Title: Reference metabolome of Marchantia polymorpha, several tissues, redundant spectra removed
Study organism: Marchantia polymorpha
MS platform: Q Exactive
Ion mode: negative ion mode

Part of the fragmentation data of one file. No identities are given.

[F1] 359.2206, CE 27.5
59.012 22
259.207 1
277.217 100
278.220 5
359.221 15

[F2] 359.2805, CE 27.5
59.012 15
72.992 25
75.007 50
105.848 1
152.916 1
174.991 2
194.927 3
194.955 3
201.025 2
217.003 8
359.281 100

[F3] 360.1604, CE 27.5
59.012 8
61.987 4
67.904 2
107.049 17
135.044 60
148.052 5
217.003 4
254.121 2
285.104 2
308.106 2
360.161 100

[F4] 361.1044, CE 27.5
96.044 1
104.049 1
132.044 5
133.052 3
143.073 1
144.081 1
145.052 2
165.042 1
170.060 1
171.068 8
173.071 2
182.060 1
186.025 1
186.092 100
187.051 4
187.085 6
199.050 2
201.102 2
202.087 1
211.088 1
212.107 10
213.067 3
213.103 1
214.074 2
229.098 83
230.102 3
240.091 1
255.114 12
257.093 1
273.088 93
274.091 4
299.104 25
300.107 1
301.083 12
343.093 1
361.104 27

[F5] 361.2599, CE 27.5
59.012 100

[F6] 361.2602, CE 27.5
59.012 100
87.006 1
224.888 1
265.254 2
325.275 7

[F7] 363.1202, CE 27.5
59.012 7
71.012 2
73.028 1
85.028 1
89.023 2
95.049 1
101.023 2
108.044 5
119.048 1
119.980 1
121.052 2
123.031 10
136.076 17
138.055 42
139.039 3
182.045 1
200.059 2
212.059 5
214.123 3
227.082 17
228.085 2
242.106 18
257.130 100
257.242 1
258.133 6
301.118 1
335.355 1
345.109 13
363.116 3

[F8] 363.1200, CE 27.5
59.012 7
71.012 4
82.028 32
83.012 5
94.028 4
101.023 2
120.044 2
122.024 3
122.060 6
136.039 29
138.055 4
139.039 3
154.050 2
164.034 42
182.045 3
183.102 3
194.045 25
195.053 6
196.061 24
202.087 2
204.067 2
244.099 6
245.094 5
258.064 3
259.073 2
269.093 2
270.077 6
271.073 2
272.079 2
275.104 4
287.104 100
288.107 4
313.083 2
319.131 4
331.094 45
363.120 7

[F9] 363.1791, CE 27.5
57.033 3
59.012 13
69.033 5
71.049 2
85.028 6
97.028 3
97.065 4
107.049 2
114.079 2
121.064 2
127.869 4
135.117 3
177.128 5
205.123 3
207.100 5
222.158 6
223.134 7
227.106 4
245.116 100
246.118 3
251.092 3
263.115 6
263.167 3
265.145 3
281.176 12
305.127 3
363.175 9

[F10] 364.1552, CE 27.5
58.028 2
59.012 2
61.987 37
70.028 11
71.049 16
75.007 2
78.958 18
86.023 8
87.055 6
96.959 27
96.968 38
98.023 2
99.044 6
101.023 2
108.020 2
109.028 1
115.050 2
116.070 3
123.044 2
127.002 2
129.054 2
130.032 12
146.081 100
147.058 5
152.010 2
167.034 6
171.029 2
179.881 2
184.042 3
196.025 4
217.119 20
264.001 3
265.999 1
277.123 50
278.125 3
364.155 78

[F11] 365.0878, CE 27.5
59.012 10
68.893 1
71.012 2
113.024 2
158.036 16
159.044 5
175.040 2
192.038 2
201.056 3
202.026 100
203.032 7
213.055 3
260.302 2
305.087 2
365.088 43

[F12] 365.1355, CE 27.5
59.012 4
71.012 3
72.008 7
73.028 2
74.023 12
85.028 1
96.959 1
101.023 11
113.023 3
116.049 36
117.053 1
142.065 10
159.092 9
161.045 3
186.056 2
203.082 100
203.156 1
204.085 4
